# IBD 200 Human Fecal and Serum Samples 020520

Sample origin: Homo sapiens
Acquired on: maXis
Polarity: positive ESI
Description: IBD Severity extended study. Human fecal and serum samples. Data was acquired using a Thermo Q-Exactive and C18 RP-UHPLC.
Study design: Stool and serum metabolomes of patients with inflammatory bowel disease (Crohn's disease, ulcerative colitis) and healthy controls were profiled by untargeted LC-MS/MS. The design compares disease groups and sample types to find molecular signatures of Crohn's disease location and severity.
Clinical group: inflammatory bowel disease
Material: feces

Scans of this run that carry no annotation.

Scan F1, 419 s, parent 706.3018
151.0735   2
163.1113   2
248.1253   2
323.0439   2
324.0462   3
373.1983   2
508.0920   1
532.1520   2
590.1978   3
646.2643   1
656.2433   4
657.2477   1
672.2418   1
674.2562   100
675.2617   41
676.2650   10
677.2667   2
678.2875   1
688.2736   2
689.2773   1
690.2266   1
704.2717   3

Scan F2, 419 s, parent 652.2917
95.0489   50
95.0858   17
97.0642   10
107.0847   12
109.1011   9
123.0798   50
135.0795   11
137.0948   10
145.1014   13
151.0751   100
152.0766   15
161.0961   16
163.1112   29
175.1115   11
179.1055   33
209.1175   10
211.1330   9
340.0797   14
356.0764   10
378.1353   14
406.1287   34
424.1357   9

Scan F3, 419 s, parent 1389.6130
634.2657   2
674.2534   3
704.2672   2
705.2851   1
706.2848   100
707.2869   43
708.2942   12
709.2852   2

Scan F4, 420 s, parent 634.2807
95.0490   59
95.0848   11
97.0652   11
107.0854   11
109.0639   8
123.0799   59
135.0807   8
137.0967   11
145.1004   10
151.0748   100
152.0784   11
161.0952   8
163.1109   18
173.0965   7
179.1059   17
191.1071   17
209.1163   8
340.0820   17
356.0762   7
378.1359   12
406.1281   35
407.1340   9

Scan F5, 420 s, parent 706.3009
151.0741   2
233.1162   1
248.1227   2
251.1254   2
323.0406   2
324.0441   3
373.1981   3
420.2379   3
446.1196   1
474.1086   1
590.2009   3
620.2489   2
646.2655   1
656.2507   4
672.2339   1
674.2583   100
675.2615   44
676.2625   11
677.2698   2
678.2881   1
688.2761   3
704.2686   2

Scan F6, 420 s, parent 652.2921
95.0488   52
95.0853   16
97.0661   12
107.0850   14
109.0989   12
111.0796   8
123.0802   59
137.0964   10
145.1003   12
147.1161   11
151.0749   100
152.0773   10
161.0954   10
163.1104   32
173.0953   13
179.1054   26
191.1061   18
211.1308   8
340.0815   11
356.0750   8
406.1298   33
407.1310   13

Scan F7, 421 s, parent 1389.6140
634.2560   2
674.2563   2
675.2509   1
704.2726   3
705.2659   1
706.2852   100
707.2892   39
708.2907   10
709.2957   2

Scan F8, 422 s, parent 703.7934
99.0813   1
323.0360   1
324.0446   1
350.1835   1
351.1730   2
421.2532   2
644.0023   2
672.7452   1
674.2580   100
675.2602   26
676.2609   7
678.2893   2
688.2734   2
690.2292   2
701.3879   2

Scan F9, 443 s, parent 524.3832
86.0972   5
104.1064   37
109.1005   7
111.0420   5
123.0400   5
125.0017   15
128.9572   4
135.0778   5
166.0671   7
184.0723   100
185.0754   9
307.1468   5
337.1623   4

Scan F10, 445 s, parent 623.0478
287.9500   4
289.9426   4
331.9527   9
351.9601   13
353.9559   5
373.9596   4
393.9698   18
395.9611   4
413.9740   13
415.9711   11
455.9892   21
457.9840   6
475.9931   19
477.9871   38
478.9911   7
540.0067   100
541.0066   10
558.0187   42

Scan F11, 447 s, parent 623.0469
125.9903   4
289.9427   4
290.9260   4
292.9245   4
329.9585   5
331.9524   8
351.9608   4
352.9407   4
353.9663   4
393.9733   17
395.9658   4
413.9780   12
415.9736   9
455.9881   18
457.9802   7
475.9935   18
477.9894   33
478.9926   5
540.0051   100
541.0089   5
558.0155   28
559.0183   4

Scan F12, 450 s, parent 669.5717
137.0585   5
158.9637   5
193.0848   4
262.9168   4
287.0500   4
288.9284   5
345.2377   15
346.2704   100
347.2741   20
349.2548   5
351.1741   4
458.8043   4

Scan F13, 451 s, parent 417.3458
109.0657   8
121.0588   6
123.0451   6
137.0588   100
138.0612   11
149.0953   12
178.0924   7
321.2067   5
339.2162   12

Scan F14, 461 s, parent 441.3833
95.0848   100
107.0850   34
109.1008   40
119.0839   20
121.1012   48
123.1155   30
133.1003   57
135.1157   60
147.1167   28
149.1311   49
159.1148   24
161.1318   42
163.1476   57
173.1337   22
175.1479   43
187.1478   31
189.1619   25
201.1653   31
203.1792   30
215.1782   22
229.1937   43
423.3636   24

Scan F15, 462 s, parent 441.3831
95.0856   100
105.0695   30
107.0847   53
109.1009   60
119.0850   51
121.1006   73
123.1158   36
133.1009   61
135.1161   70
147.1167   39
149.1320   40
159.1162   37
161.1320   61
163.1475   77
173.1322   36
175.1471   45
177.1630   34
187.1476   29
189.1638   39
203.1786   54
215.1792   47
229.1944   42

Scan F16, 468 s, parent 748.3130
123.0435   10
216.9194   10
291.1537   9
293.1381   9
295.1500   9
324.0450   9
376.2123   8
388.2185   11
447.2325   10
532.1544   13
576.1814   8
602.2379   14
603.2395   11
656.2487   35
657.2438   16
688.2753   33
689.2604   12
690.2766   9
716.2667   100
717.2782   24
718.2931   14
730.2927   10

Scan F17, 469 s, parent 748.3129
302.1860   8
323.0405   8
324.0459   14
325.1633   6
366.0597   5
387.2151   5
446.1186   6
447.2352   9
532.1606   7
602.2385   15
603.2422   13
656.2477   36
657.2509   14
662.2618   8
688.2735   32
689.2769   22
690.2850   7
716.2681   100
717.2701   43
718.2744   13
720.2987   6
730.2798   7

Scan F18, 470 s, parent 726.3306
107.0856   17
109.1010   20
119.0855   13
123.0800   33
137.0962   20
151.0750   70
153.0919   14
159.1171   14
161.0938   15
163.1103   38
165.1246   16
179.1059   59
191.1056   27
271.1695   17
297.1853   16
340.0811   20
356.0740   14
394.0904   15
406.1292   100
407.1284   27
424.1411   17
474.1581   18

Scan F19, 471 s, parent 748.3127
151.0743   4
302.1854   5
324.0518   6
325.1622   4
388.2189   4
447.2355   7
532.1533   4
602.2360   11
603.2437   8
604.2452   3
656.2468   30
657.2525   10
662.2604   11
688.2726   31
689.2787   19
690.2791   6
716.2676   100
717.2706   50
718.2746   15
720.2993   8
730.2812   6
731.2862   4

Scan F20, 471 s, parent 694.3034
107.0846   39
109.1016   20
123.0797   53
133.1008   19
135.0798   31
137.0950   22
145.1017   19
147.1163   21
151.0752   91
161.0951   37
163.1109   62
175.1118   27
179.1058   59
191.1069   28
340.0795   38
352.0815   20
356.0790   25
366.0981   19
378.1319   19
394.0938   20
406.1276   100
407.1293   22

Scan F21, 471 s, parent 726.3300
95.0486   23
95.0846   18
107.0855   34
123.0792   31
137.0952   18
145.0995   22
151.0745   96
153.0894   18
161.0949   26
163.1112   41
173.0956   19
175.1113   21
179.1058   67
191.1049   25
209.1156   20
297.1834   20
340.0811   40
356.0777   23
406.1275   100
407.1315   23
424.1374   26
474.1532   17

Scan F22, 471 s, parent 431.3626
107.0848   6
111.0798   5
151.0746   100
152.0780   12
166.0910   5
177.0891   10
203.1031   5
209.0809   4
217.1219   10
221.1183   6
226.9546   5
363.9791   4

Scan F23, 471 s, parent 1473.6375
748.2948   100
749.2966   42
750.2962   11
751.3032   2

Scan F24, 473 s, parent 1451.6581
151.0744   8
155.1046   13
179.1067   32
277.1773   12
297.1810   10
315.1954   24
333.2022   46
340.0771   23
393.2344   13
406.1262   10
424.1419   55
425.1421   13
616.2493   22
634.2701   15
635.2664   15
658.2634   22
676.2678   15
677.2840   13
694.2850   100
695.2963   54
696.2906   12
726.3254   10

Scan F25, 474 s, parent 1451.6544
125.0949   9
137.0984   15
271.1685   9
277.1771   18
315.1920   10
333.2059   19
340.0866   21
341.0869   13
393.2314   16
406.1322   9
424.1383   29
425.1396   14
616.2535   16
634.2612   19
635.2621   9
658.2701   13
676.2824   33
677.2809   16
694.2867   100
695.2904   53
696.2878   10
726.3175   10

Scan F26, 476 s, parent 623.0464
269.9331   4
289.9378   5
331.9587   8
333.9485   6
351.9659   5
354.9508   4
393.9725   20
395.9633   5
413.9756   12
415.9700   15
455.9840   14
457.9836   5
475.9909   17
477.9904   35
478.9864   7
540.0068   100
541.0098   7
558.0177   30

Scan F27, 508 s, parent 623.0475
248.9822   5
289.9446   6
331.9501   6
351.9567   8
353.9512   5
393.9706   17
413.9776   11
415.9751   12
455.9901   19
457.9804   5
475.9939   24
477.9885   36
478.9829   5
540.0066   100
541.0121   15
558.0167   35
559.0174   5

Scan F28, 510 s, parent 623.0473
331.9518   11
336.9492   4
351.9605   6
393.9725   19
413.9768   12
415.9728   8
455.9889   18
457.9806   5
475.9940   26
477.9895   39
540.0065   100
541.0101   15
558.0162   32

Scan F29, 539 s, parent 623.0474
123.0423   6
125.9911   5
200.9529   4
245.9388   5
289.9416   5
311.9495   4
331.9541   10
333.9502   4
351.9622   10
353.9545   4
393.9698   25
413.9750   9
415.9767   8
455.9878   12
456.9862   4
475.9919   18
477.9874   31
540.0054   100
541.0096   11
558.0183   25

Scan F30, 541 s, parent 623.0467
269.9370   4
289.9433   6
331.9548   8
351.9611   9
354.9403   5
393.9702   15
413.9742   12
415.9662   8
455.9857   19
457.9825   5
475.9944   20
477.9887   40
540.0053   100
541.0076   15
558.0173   27
559.0179   4

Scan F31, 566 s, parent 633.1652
83.0595   49
124.0431   48
158.9624   48
226.9522   100
237.1055   45
245.1251   33
277.1384   40
279.1321   34
357.0715   32
461.3448   32
501.4052   32
629.4682   43
630.4749   58
631.4594   42

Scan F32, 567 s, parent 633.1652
83.0640   34
90.9760   38
123.0404   51
125.0216   67
137.0527   36
158.9627   100
175.1163   42
181.0838   62
211.0937   35
226.8730   39
226.9485   61
249.1447   35
252.1286   37
267.1204   35
294.8598   59
311.1423   46
325.1237   43
337.1552   37
357.0685   36
363.2152   38
629.4704   41
631.4911   76

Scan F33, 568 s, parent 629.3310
181.0788   57
193.0800   79
195.0993   66
209.0771   82
216.9225   87
226.9525   68
267.1228   54
285.0102   56
291.2371   58
296.1551   54
355.0690   100
356.0675   66
489.4421   57
627.4609   57

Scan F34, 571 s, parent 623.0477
125.9899   5
221.1134   5
226.9542   5
290.9239   5
291.9389   7
292.9193   4
329.9583   5
331.9492   9
351.9583   8
393.9699   22
413.9780   15
415.9722   17
455.9880   17
475.9961   13
477.9872   38
478.9732   6
540.0056   100
541.0127   9
558.0146   33
559.0278   4
620.4501   6

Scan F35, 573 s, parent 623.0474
125.9937   5
137.0576   6
181.0852   6
226.9523   5
269.9359   6
289.9430   9
331.9554   9
349.9595   4
391.9736   6
393.9694   15
395.9687   5
413.9790   6
415.9721   16
455.9882   12
457.9832   7
475.9934   18
477.9856   34
478.9892   4
540.0058   100
541.0098   11
558.0137   20
559.0167   5

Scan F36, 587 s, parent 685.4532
121.0655   34
123.0431   77
158.9625   100
181.0836   33
193.0845   47
198.0809   35
200.9564   36
209.0786   61
216.9205   44
223.0933   45
226.9505   56
237.1072   55
251.0849   36
253.1099   32
277.1405   67
293.1376   43
297.1317   35
323.1468   55
381.1884   40
423.1938   38
683.3398   56
683.4851   36

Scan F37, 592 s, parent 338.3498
69.0699   95
71.0851   32
72.0809   19
79.0537   43
81.0691   50
83.0854   83
86.0592   31
91.0535   20
93.0696   52
95.0850   78
97.0638   32
97.1011   100
100.0757   57
107.0843   60
109.1010   39
111.0793   46
114.0914   23
121.1006   49
135.1162   44
139.1101   18
149.1314   28
296.3323   17

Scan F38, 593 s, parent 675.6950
95.0860   5
97.1007   8
111.0807   5
111.1152   4
123.0414   6
123.1166   6
125.1303   3
149.1324   4
153.1271   3
163.1460   5
200.9548   6
226.2172   4
235.1278   3
254.2484   3
303.3055   12
304.3062   4
321.3135   21
322.3210   8
338.3418   100
339.3444   23
673.3271   3
673.5395   4

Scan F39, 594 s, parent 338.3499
67.0536   20
69.0698   67
79.0542   29
81.0702   51
83.0851   100
85.1014   22
86.0596   24
93.0694   47
95.0854   66
97.0645   56
97.1008   80
100.0757   49
107.0854   49
109.1008   39
111.0799   39
111.1162   23
114.0910   33
121.1006   44
125.0956   20
135.1160   47
139.1111   21
149.1318   27

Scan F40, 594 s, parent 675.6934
81.0695   4
83.0843   3
95.0858   4
97.0996   3
111.0802   4
111.1161   6
114.0911   5
123.1181   5
135.1167   7
149.1310   6
153.1260   5
163.1480   4
184.1691   6
198.1812   4
212.1976   4
240.2340   4
303.3036   16
304.3057   3
321.3138   28
322.3202   7
338.3412   100
339.3451   34

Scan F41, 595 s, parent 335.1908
69.0696   90
71.0851   27
79.0541   31
81.0694   61
83.0854   100
86.0603   28
91.0536   22
93.0693   67
95.0847   71
97.0645   50
97.1006   80
100.0758   61
100.1124   20
107.0847   62
109.1011   43
111.0798   45
114.0915   38
121.1011   60
125.0951   27
128.1059   21
135.1159   59
149.1315   21

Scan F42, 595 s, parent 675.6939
83.0854   6
97.1004   4
100.0750   4
111.1164   4
114.0919   6
121.1027   4
123.0402   6
125.1332   6
135.1140   4
142.1231   4
156.1379   3
200.9487   8
226.2155   4
254.2487   4
303.3051   16
304.3043   5
321.3147   20
322.3178   8
336.9246   4
338.3402   100
339.3440   19
340.3472   3

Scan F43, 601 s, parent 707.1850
90.9758   30
113.0569   33
123.0418   53
137.0564   56
158.9690   25
174.9501   28
179.0693   27
181.0806   37
197.0800   31
200.9517   100
209.0781   39
212.0949   26
221.1134   42
226.9532   46
227.9552   32
242.8347   26
249.1090   25
253.1037   29
373.1919   27
437.2009   26
704.5609   26

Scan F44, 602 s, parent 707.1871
123.0411   53
137.0568   22
158.9626   42
181.0820   29
193.0873   29
195.0988   30
197.0776   30
200.9520   100
216.9211   21
223.0936   26
224.1015   23
226.9498   50
237.1088   24
251.1199   28
279.1206   20
284.8179   20
319.1825   24
323.1529   20
336.9297   31
351.1928   24
367.1677   26
704.5963   21

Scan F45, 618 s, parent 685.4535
90.9754   31
104.9907   24
123.0387   26
132.9841   27
137.0564   28
197.0798   32
200.9512   52
209.0734   41
216.9197   29
226.9511   100
235.1292   35
237.1109   73
243.9371   46
251.1240   39
295.1506   44
311.1437   48
321.1280   30
323.1391   23
325.0285   24
351.1635   24
401.1869   24
683.5544   34

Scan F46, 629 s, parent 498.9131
90.9756   16
123.0398   25
137.0567   9
137.0948   6
139.0382   6
158.9640   43
179.0685   6
193.0827   7
209.0769   6
226.9514   100
231.0576   7
235.0857   6
235.1316   5
237.1074   7
251.1248   12
252.8786   9
253.1059   8
267.1231   7
277.1393   7
296.1543   7
496.2500   6
497.2355   11

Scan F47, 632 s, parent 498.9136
90.9769   7
123.0405   17
137.0594   13
153.0511   6
158.9630   38
164.0771   6
165.0525   7
177.0873   10
179.0707   6
181.0836   15
193.0815   7
195.1003   8
197.0751   7
211.0905   9
216.9226   7
226.9505   100
237.1092   14
238.1154   6
267.1152   6
294.9375   8
351.1796   6
497.2670   16

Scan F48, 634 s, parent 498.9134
83.0613   16
90.9768   37
123.0402   33
124.0424   8
137.0592   19
138.0623   10
158.9626   76
179.0666   9
181.0795   9
193.0833   20
195.0969   16
226.9509   100
235.1313   9
237.1081   23
251.1262   9
252.1276   9
309.1649   10
325.1545   9
369.1902   10
496.2583   15
497.2362   18
497.2735   11

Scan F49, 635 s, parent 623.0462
158.9627   29
184.8887   12
200.9474   9
216.9246   15
218.9224   11
223.0935   12
226.9529   35
235.1302   17
237.1074   18
248.9813   11
351.9608   10
393.9696   24
413.9791   15
415.9732   16
455.9845   13
475.9956   16
477.9901   31
478.9780   10
540.0044   100
541.0034   12
558.0151   40
621.4224   14

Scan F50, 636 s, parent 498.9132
83.0597   7
90.9775   18
123.0397   15
137.0560   8
158.9642   40
164.0823   6
179.0672   6
181.0826   8
193.0839   10
197.0803   7
205.0772   5
209.0765   6
221.1137   5
223.0927   7
226.9516   100
237.1081   10
267.1173   6
295.1131   6
295.1474   8
361.1635   8
369.1895   7
497.2402   16

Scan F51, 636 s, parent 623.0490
90.9769   14
123.0401   17
158.9636   11
200.9549   11
203.0297   8
216.9234   24
226.9527   35
269.9363   10
289.9424   11
323.1472   8
353.9572   11
373.9693   13
393.9653   24
413.9817   9
415.9715   9
455.9842   11
475.9972   20
477.9904   43
478.9872   11
540.0063   100
558.0194   39
559.0189   9

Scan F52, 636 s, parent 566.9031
90.9775   4
123.0435   6
153.0534   5
158.9641   14
181.0814   8
211.0932   5
216.9246   7
226.9521   100
237.1045   7
251.1233   4
253.1026   6
267.1288   4
295.1452   7
323.1425   4
353.1555   5
362.9257   13
430.9206   5
437.2153   4
496.2692   5
565.2543   6
565.2964   8
565.3328   13

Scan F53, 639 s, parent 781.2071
64.9787   19
193.0828   25
200.9534   41
216.9245   35
226.9505   100
227.9496   21
237.1115   19
239.0853   25
294.9403   21
295.1135   19
311.1504   21
319.2206   20
341.0188   18
349.2083   17
352.9051   38
367.1793   20
378.9152   26
410.8514   19
437.2005   17
437.8898   17
466.2506   17
739.6030   19

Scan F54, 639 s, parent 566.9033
121.0661   6
137.0562   9
158.9606   7
177.0883   5
193.0836   9
200.9511   10
211.0973   5
226.9515   100
235.1200   5
237.1074   18
251.1352   6
265.1047   5
291.1601   5
293.1384   6
294.9371   12
295.1116   8
295.1498   5
309.1295   6
321.1606   5
362.9232   14
439.1908   5
565.2820   13

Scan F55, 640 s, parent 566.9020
90.9758   13
123.0382   14
158.9635   16
179.0727   7
193.0823   5
207.0641   5
216.9254   5
226.9518   100
235.1319   7
237.1086   7
253.1041   9
295.1537   7
309.1306   5
319.1835   9
323.1411   6
325.1586   5
337.1686   7
362.9244   16
430.9107   6
439.1923   5
564.3154   5
565.3224   11

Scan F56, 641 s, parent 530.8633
90.9766   28
158.9635   61
179.0707   17
190.9222   16
197.0785   22
200.9501   60
211.0968   12
221.1133   15
223.0959   15
226.9509   100
265.1362   11
273.0730   11
294.9373   12
311.1494   14
326.8945   30
341.1554   12
455.2036   12
469.8010   14
471.2458   11
527.4346   14
529.2648   21
529.3157   19

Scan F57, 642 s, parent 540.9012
80.9490   6
123.0423   14
137.0547   8
158.9630   11
181.0838   6
193.0847   8
197.0780   8
200.9516   100
216.9228   8
223.1311   6
226.9496   14
235.1325   11
237.1126   6
251.1260   8
253.1035   7
269.1337   6
282.2749   6
311.1410   6
336.9272   42
409.2204   16
538.2614   10
539.2815   17

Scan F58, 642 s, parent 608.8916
123.0397   23
137.0571   14
158.9643   8
181.0912   7
200.9512   100
211.0963   10
216.9202   11
226.9525   12
237.1125   9
259.0301   7
267.1201   8
270.9967   10
307.1607   9
309.1534   8
336.9283   52
337.1233   9
367.1731   8
404.9120   10
481.2364   7
606.2994   7
607.2835   16
607.3228   15

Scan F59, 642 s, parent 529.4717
90.9760   69
132.9858   27
153.0880   26
158.9643   100
181.0843   24
193.0871   19
200.9512   25
209.0788   47
222.1164   19
226.9488   38
237.1085   58
271.1166   20
309.0950   26
339.1437   25
526.2971   20
527.4480   38

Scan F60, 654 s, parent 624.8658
90.9757   3
123.0394   3
147.0081   2
158.9615   3
200.9511   2
209.0773   2
216.9213   5
218.9188   2
226.9509   11
237.1057   2
331.9585   2
393.9690   2
413.9742   1
415.9713   1
455.9953   2
475.9870   3
477.9898   3
540.0092   7
558.0276   2
559.0203   3
622.0283   100
623.0332   16
